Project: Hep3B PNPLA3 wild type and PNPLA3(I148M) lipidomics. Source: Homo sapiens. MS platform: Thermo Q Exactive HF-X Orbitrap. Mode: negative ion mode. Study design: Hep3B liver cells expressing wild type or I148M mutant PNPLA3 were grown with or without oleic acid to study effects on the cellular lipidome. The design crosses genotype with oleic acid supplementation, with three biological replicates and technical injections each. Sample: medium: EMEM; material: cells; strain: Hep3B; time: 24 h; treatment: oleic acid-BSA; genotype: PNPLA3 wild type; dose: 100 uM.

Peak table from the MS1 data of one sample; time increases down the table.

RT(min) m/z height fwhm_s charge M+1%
14.63 1075.8842 4.0e4 10 - -
14.65 1104.5565 7.1e4 17 - -
14.65 770.6295 6.0e4 14 - -
14.65 992.6362 3.8e4 12 - -
14.66 708.6145 1.2e5 6 1 32
14.66 776.6020 9.0e4 6 - -
14.66 872.6179 5.4e4 17 - -
14.68 1452.8943 8.5e4 6 1 109
14.68 894.6248 6.9e4 9 - -
14.68 765.5641 6.1e4 7 - -
14.68 853.6597 5.5e4 5 - -
14.68 650.5730 5.3e4 9 - -
14.68 886.6445 3.8e4 23 - -
14.69 892.6066 1.9e5 11 1 48
14.69 864.5733 9.9e4 17 1 54
14.69 214.4117 9.2e4 12 - -
14.69 344.9789 7.6e4 130 - -
14.69 930.5459 6.1e4 6 - -
14.69 1178.7782 5.6e4 6 - -
14.69 780.6367 5.4e4 5 - -
14.69 924.5279 5.0e4 4 - -
14.69 845.6014 4.7e4 14 - -
14.69 242.9942 4.1e4 12 - -
14.70 897.6319 2.8e5 15 1 53
14.70 862.5586 2.0e5 7 1 47
14.70 1164.7632 1.5e5 6 1 64
14.70 769.6214 1.2e5 17 - -
14.70 834.5279 4.4e4 35 - -
14.72 965.6192 9.0e4 14 1 43
14.72 872.5645 6.8e4 52 - -
14.72 736.5759 6.6e4 6 - -
14.72 1098.5397 5.4e4 19 - -
14.72 668.5842 4.5e4 5 - -
14.72 212.9644 3.8e4 28 - -
14.73 803.5646 5.2e4 13 - -
14.73 811.5344 4.7e4 22 - -
14.75 359.0708 4.4e4 33 - -
14.75 1508.9192 4.2e4 5 1 81
14.75 1323.3256 3.7e4 7 1 97
14.76 882.6235 1.0e5 18 - -
14.76 1423.8286 9.4e4 7 1 98
14.78 1032.7209 2.3e5 10 1 60
14.78 1249.8146 2.1e5 7 1 70
14.78 899.6399 4.6e4 18 - -
14.78 932.5602 3.7e4 10 - -
14.80 884.6384 2.3e5 23 - -
14.80 732.5548 1.4e5 8 1 50
14.80 829.6030 9.4e4 15 - -
14.80 680.5458 6.9e4 6 - -
14.81 624.5573 2.1e5 8 1 43
14.81 692.5448 1.7e5 12 1 48
14.81 612.5568 8.5e4 7 1 49
14.81 883.6263 6.8e4 21 - -
14.81 314.1121 4.9e4 29 - -
14.82 776.5450 1.2e5 75 - -
14.82 1305.8408 8.6e4 6 1 66
14.82 1309.8335 4.5e4 16 1 82
14.84 876.6249 1.3e5 8 1 52
14.85 885.6425 1.1e5 24 - -
14.87 300.0964 1.1e5 26 - -
14.87 803.5896 1.0e5 6 - -
14.89 1219.8035 9.4e4 7 1 96
14.89 750.5872 4.1e4 5 - -
14.90 1002.7098 9.2e4 6 1 53
14.90 1075.8852 5.0e4 12 - -
14.90 629.4432 4.8e4 31 1 42
14.92 219.8782 9.2e4 16 - -
14.92 778.6366 7.9e4 33 - -
14.92 1263.7466 5.9e4 5 1 39
14.92 224.8799 5.7e4 20 - -
14.92 218.8775 5.6e4 13 - -
14.92 221.8785 4.9e4 18 - -
14.92 685.5060 4.5e4 15 - -
14.92 1173.7978 4.4e4 6 1 98
14.92 839.6176 3.8e4 14 - -
14.93 1095.8533 2.0e5 14 1 81
14.93 1314.7520 1.8e5 7 1 83
14.93 676.5887 1.6e5 9 1 49
14.93 1168.7508 1.5e5 7 1 80
14.93 220.8771 8.8e4 19 - -
14.93 407.1685 8.4e4 25 - -
14.93 1382.7384 7.5e4 8 1 77
14.93 859.5878 7.2e4 24 - -
14.93 1330.7217 6.0e4 5 1 80
14.93 1196.7717 5.4e4 7 - -
14.93 876.6897 5.4e4 13 - -
14.93 595.3251 5.2e4 12 - -
14.93 1236.7363 4.3e4 5 - -
14.93 713.5379 4.2e4 20 - -
14.94 1132.7707 2.8e5 6 1 92
14.94 222.8778 1.3e5 18 - -
14.94 649.5137 1.1e5 39 1 49
14.94 216.8791 8.1e4 18 - -
14.94 1308.7359 5.6e4 6 1 66
14.94 230.9313 4.3e4 19 - -
14.94 1450.7251 3.9e4 5 1 64
14.94 1377.7230 3.7e4 6 - -
14.96 866.5905 1.6e5 12 1 56
14.96 811.5821 9.3e4 34 - -
14.96 1262.7373 6.3e4 7 - -
14.96 1076.8878 4.1e4 12 - -
14.98 820.6084 8.4e4 10 - -
14.98 1038.6783 6.1e4 7 1 72
14.98 860.5889 5.3e4 16 - -
14.99 875.6867 1.0e5 14 - -
14.99 774.5871 6.9e4 7 1 49
14.99 1006.7036 4.3e4 13 - -
15.01 805.6437 2.3e5 20 1 48
15.01 840.6577 1.6e5 7 1 61
15.02 872.6835 2.0e5 6 1 60
15.04 1482.9039 3.4e5 6 1 81
15.04 838.5579 1.5e5 10 1 44
15.04 906.5455 5.4e4 13 1 49
15.05 1161.7342 9.3e4 15 1 60
15.05 784.6424 4.5e4 20 - -
15.07 1381.8566 2.5e5 7 1 81
15.07 911.6481 1.8e5 19 - -
15.07 1449.8424 5.4e4 6 1 69
15.07 718.5617 4.8e4 5 - -
15.08 751.5156 6.2e4 6 1 44
15.08 870.5634 5.2e4 9 1 57
15.12 726.6245 2.1e5 5 1 49
15.12 794.6097 1.2e5 5 1 72
15.12 1194.7745 1.2e5 8 1 75
15.12 680.6198 8.7e4 5 1 58
15.12 783.6375 8.3e4 18 - -
15.12 229.1441 4.6e4 14 - -
15.13 650.5729 1.9e5 5 1 47
15.13 613.5050 1.6e5 5 1 49
15.13 297.1529 8.4e4 73 - -
15.13 313.2383 7.5e4 13 - -
15.13 979.6350 7.0e4 17 1 52
15.13 1347.8121 5.8e4 6 1 94
15.13 556.8805 4.7e4 12 - -
15.13 457.3885 4.2e4 14 - -
15.15 784.5865 1.8e5 13 - -
15.15 236.1052 1.4e5 12 - -
15.15 294.1791 1.4e5 12 - -
15.15 1234.0421 1.2e5 4 1 80
15.15 629.4919 1.2e5 6 1 39
15.15 249.0348 9.3e4 7 - -
15.15 248.8914 7.1e4 7 - -
15.15 1204.7926 7.1e4 7 1 98
15.15 400.9089 6.9e4 11 - -
15.15 485.4196 6.0e4 14 - -
15.15 285.2070 5.8e4 11 - -
15.15 474.2856 5.6e4 13 - -
15.15 471.4043 5.2e4 11 - -
15.15 215.1285 4.5e4 17 - -
15.15 498.9180 3.9e4 11 - -
15.15 707.5077 3.8e4 5 - -
15.16 481.3322 2.9e5 12 1 43
15.16 551.5408 1.3e5 11 1 44
15.16 1288.7365 9.2e4 7 1 78
15.16 204.9700 7.3e4 11 - -
15.16 1142.7335 6.5e4 8 1 73
15.16 593.5879 5.8e4 9 - -
15.16 242.1759 5.7e4 14 - -
15.16 771.3958 5.4e4 4 - -
15.16 248.9842 5.1e4 5 - -
15.16 356.9240 5.0e4 13 - -
15.16 513.4513 4.8e4 14 - -
15.16 299.2226 3.9e4 13 - -
15.17 1260.0576 2.8e5 5 1 79
15.17 226.9654 2.5e5 11 1 15
15.17 1106.7555 1.6e5 7 1 71
15.17 411.3841 1.3e5 11 1 36
15.17 555.4986 1.1e5 14 - -
15.17 912.6509 9.5e4 18 - -
15.17 283.2642 8.3e4 11 - -
15.17 508.8758 7.2e4 9 - -
15.17 583.5303 7.2e4 14 - -
15.17 582.5297 6.9e4 14 - -
15.17 239.0922 6.7e4 17 - -
15.17 739.5550 6.7e4 4 - -
15.17 715.5526 6.4e4 5 - -
15.17 267.0098 6.1e4 12 - -
15.17 306.9189 5.0e4 13 - -
15.17 283.1914 4.8e4 13 - -
15.17 479.4469 4.8e4 10 - -
15.17 315.2537 4.7e4 12 - -
15.17 852.5740 4.5e4 8 - -
15.17 295.2276 4.0e4 21 - -
15.17 535.5090 3.8e4 8 - -
15.17 328.9034 3.7e4 7 - -
15.19 439.4154 3.2e5 11 1 27
15.19 311.1685 2.5e5 335 1 22
15.19 264.9343 2.4e5 10 - -
15.19 425.3999 2.2e5 10 1 31
15.19 537.5251 2.0e5 11 1 37
15.19 395.3891 1.9e5 6 - -
15.19 499.4352 1.8e5 14 - -
15.19 294.9525 1.8e5 9 - -
15.19 277.1444 1.8e5 10 - -
15.19 682.5286 1.7e5 8 - -
15.19 397.3685 1.6e5 10 - -
15.19 473.2822 1.3e5 17 - -
15.19 440.8884 1.0e5 8 - -
15.19 372.9012 1.0e5 9 - -
15.19 396.3926 9.8e4 6 2 52
15.19 727.5993 9.5e4 7 - -
15.19 785.5900 8.3e4 12 1 38
15.19 269.2121 8.0e4 10 - -
15.19 210.8835 7.8e4 10 - -
15.19 1007.8973 7.6e4 11 1 59
15.19 271.2279 7.0e4 13 - -
15.19 465.4310 6.7e4 11 - -
15.19 211.0971 6.5e4 14 - -
15.19 466.8996 6.1e4 8 - -
15.19 285.9085 6.1e4 12 - -
15.19 541.4830 5.9e4 13 - -
15.19 409.3110 5.7e4 14 - -
15.19 334.9971 5.6e4 10 - -
15.19 220.1464 5.4e4 9 - -
15.19 430.9298 5.3e4 12 - -
15.19 326.9045 4.9e4 10 - -
15.19 313.2747 4.8e4 7 - -
15.19 274.9766 4.7e4 17 - -
15.19 369.3372 4.6e4 12 - -
15.19 464.9544 4.4e4 8 - -
15.19 507.4778 4.1e4 11 - -
15.19 268.9540 4.1e4 7 - -
15.19 424.9112 4.0e4 10 - -
15.19 302.8297 3.9e4 10 - -
15.19 217.1122 3.7e4 12 - -
15.21 232.9863 3.5e5 12 - -
15.21 655.5078 3.2e5 7 1 55
15.21 509.4936 3.2e5 11 1 43
15.21 701.5839 2.5e5 10 1 52
15.21 304.9138 2.2e5 10 - -
15.21 362.9412 1.8e5 8 - -
15.21 743.5949 1.7e5 11 1 70
15.21 339.1997 1.4e5 16 1 24
15.21 300.9742 1.2e5 10 - -
15.21 511.4730 1.2e5 11 1 36
15.21 906.6349 1.0e5 7 1 49
15.21 846.6691 9.5e4 16 - -
15.21 565.5568 9.2e4 10 1 60
15.21 297.2433 8.5e4 12 - -
15.21 757.6464 7.8e4 9 1 58
15.21 255.2328 7.2e4 10 - -
15.21 281.2485 6.6e4 9 - -
15.21 1289.8456 6.3e4 6 - -
15.21 539.5044 6.2e4 14 - -
15.21 493.4626 6.2e4 11 1 46
15.21 579.5719 6.1e4 10 1 47
15.21 383.3530 6.0e4 11 - -
15.21 761.6049 5.9e4 13 - -
15.21 250.1086 5.8e4 11 - -
15.21 685.5888 5.3e4 13 - -
15.21 247.8194 5.1e4 11 - -
15.21 472.9176 5.0e4 8 - -
15.21 530.8671 4.8e4 9 - -
15.21 576.8631 4.7e4 11 - -
15.21 402.9846 4.6e4 9 - -
15.21 525.4894 4.4e4 9 - -
15.21 497.4579 4.3e4 9 - -
15.21 607.6031 4.3e4 11 - -
15.21 504.9361 4.2e4 11 - -
15.21 243.1962 4.2e4 14 - -
15.21 367.9065 3.9e4 16 - -
15.21 221.0816 3.7e4 8 - -
15.21 229.1805 3.7e4 12 - -
15.22 446.9055 2.8e5 9 - -
15.22 709.6465 2.5e5 13 1 49
15.22 610.5610 2.0e5 12 1 40
15.22 581.5268 1.8e5 13 - -
15.22 708.5469 1.7e5 6 - -
15.22 325.1841 1.7e5 307 1 25
15.22 514.8926 1.7e5 10 - -
15.22 248.9449 1.2e5 13 - -
15.22 765.5697 1.2e5 6 1 44
15.22 1314.0630 1.2e5 6 1 63
15.22 332.9217 1.1e5 7 - -
15.22 288.9364 1.0e5 10 - -
15.22 221.1543 9.8e4 13 - -
15.22 582.8801 9.6e4 11 - -
15.22 336.9416 8.6e4 9 - -
15.22 214.4105 8.2e4 12 - -
15.22 404.9291 8.0e4 11 - -
15.22 483.4419 7.8e4 13 - -
15.22 394.8919 7.0e4 11 - -
15.22 311.2228 6.6e4 12 - -
15.22 1340.0687 6.5e4 5 1 82
15.22 536.8838 6.3e4 9 - -
15.22 414.8893 6.0e4 7 - -
15.22 567.5361 5.3e4 15 - -
15.22 650.8685 5.1e4 13 - -
15.22 309.1710 4.7e4 14 - -
15.22 257.2119 4.6e4 10 - -
15.22 618.8513 4.4e4 12 - -
15.22 527.3377 4.4e4 12 - -
15.22 398.9119 4.3e4 6 - -
15.22 243.1599 4.2e4 15 - -
15.22 212.8814 4.0e4 14 - -
15.22 254.9165 3.8e4 5 - -
15.22 521.4936 3.8e4 12 - -
15.24 1028.8693 3.5e5 11 1 36
15.24 228.9054 3.4e5 36 - -
15.24 452.9225 2.4e5 10 - -
15.24 523.5093 2.3e5 11 1 39
15.24 520.9099 2.2e5 13 - -
15.24 454.4344 1.5e5 11 - -
15.24 248.9480 1.3e5 11 - -
15.24 814.6415 1.1e5 11 1 65
15.24 702.5461 1.0e5 9 1 45
15.24 203.0597 8.9e4 226 - -
15.24 299.2590 7.8e4 12 - -
15.24 733.5232 7.8e4 5 - -
15.24 455.4104 7.2e4 12 - -
15.24 468.8965 6.6e4 11 - -
15.24 754.5762 6.6e4 11 - -
15.24 588.8974 6.3e4 14 - -
15.24 797.4118 6.0e4 6 - -
15.24 550.8635 6.0e4 9 - -
15.24 773.6416 5.7e4 11 - -
15.24 398.3719 5.6e4 13 - -
15.24 462.8796 5.5e4 8 - -
15.24 795.4109 5.1e4 6 - -
15.24 329.2332 5.0e4 16 - -
15.24 482.8766 5.0e4 14 - -
15.24 796.4127 4.7e4 5 - -
15.24 285.2434 4.7e4 9 - -
15.24 556.5013 4.6e4 14 - -
15.24 534.8876 4.4e4 9 - -
15.24 271.1915 4.3e4 12 - -
15.24 420.9055 4.2e4 9 - -
15.24 423.4205 4.1e4 7 - -
15.24 436.9488 4.1e4 12 - -
15.24 298.9571 3.9e4 13 - -
15.24 728.5998 3.7e4 12 - -
15.25 527.4665 1.7e5 14 1 45
15.25 368.9613 1.6e5 12 - -
15.25 1084.7122 6.5e4 8 1 68
15.25 348.9539 6.1e4 13 - -
15.25 500.4384 5.9e4 15 - -
15.25 488.8936 5.4e4 12 - -
15.25 826.5594 5.1e4 22 - -
15.25 462.3226 4.8e4 14 - -
15.25 598.8552 4.5e4 10 - -
15.25 249.1493 4.1e4 11 - -
15.25 303.9134 4.1e4 11 - -
15.25 894.6223 4.0e4 10 - -
15.25 624.8682 4.0e4 4 - -
15.25 374.9066 3.9e4 10 - -
15.26 970.7197 6.2e4 6 - -
15.26 828.5753 3.9e4 14 - -
15.26 286.0268 3.9e4 19 - -
15.26 890.5881 3.8e4 7 - -
15.28 596.5622 1.1e5 7 1 51
15.28 700.6094 4.1e4 10 - -
15.29 777.5316 6.0e4 7 - -
15.31 728.5604 3.3e5 9 1 45
15.31 1068.6871 8.0e4 7 1 67
15.31 1188.7533 7.4e4 13 1 33
15.31 664.5500 4.8e4 5 - -
15.32 870.6690 3.2e5 7 1 52
15.32 824.6615 6.2e4 7 1 57
15.34 1032.7206 1.3e5 6 1 55
15.34 938.6568 6.7e4 5 - -
15.34 218.8775 5.2e4 28 - -
15.34 768.5961 5.2e4 5 - -
15.35 1187.7503 8.7e4 15 - -
15.37 820.5887 9.4e4 5 1 59
15.39 275.0763 4.5e4 22 - -
15.40 271.0159 2.3e5 27 1 9
15.40 869.6777 9.8e4 23 - -
15.40 1534.8954 4.5e4 7 1 59
15.42 227.9815 3.8e4 22 - -
15.43 846.6235 2.3e5 29 1 55
15.43 486.9967 4.7e4 58 - -
15.43 910.6537 4.6e4 37 - -
15.45 678.5486 9.4e4 66 - -
15.45 886.6369 4.9e4 25 - -
15.45 872.6374 4.7e4 24 - -
15.45 757.6224 4.0e4 16 - -
15.46 1246.7662 1.0e5 6 1 73
15.46 846.5649 7.6e4 8 1 47
15.46 944.7039 6.0e4 6 1 66
15.46 1058.6978 5.9e4 5 1 63
15.46 908.6425 5.3e4 9 1 47
15.46 839.6185 5.0e4 19 - -
15.46 854.6722 4.6e4 5 - -
15.46 1132.7726 4.3e4 6 - -
15.46 1044.8568 4.2e4 16 - -
15.46 765.6070 4.2e4 7 - -
15.46 1255.7698 4.2e4 7 1 69
15.46 914.5510 3.7e4 6 - -
15.48 840.6577 1.3e5 7 1 49
15.49 654.5600 2.4e5 7 - -
15.49 681.5793 2.2e5 7 1 48
15.49 808.5865 1.8e5 7 1 48
15.49 1331.8171 1.1e5 6 1 72
15.49 224.8798 5.8e4 28 - -
15.51 1369.8566 2.2e5 8 1 84
15.51 678.6040 2.0e5 6 1 47
15.51 618.5831 1.1e5 7 1 57
15.51 656.5616 1.0e5 9 1 33
15.51 747.5979 9.5e4 4 - -
15.51 848.6208 8.2e4 10 - -
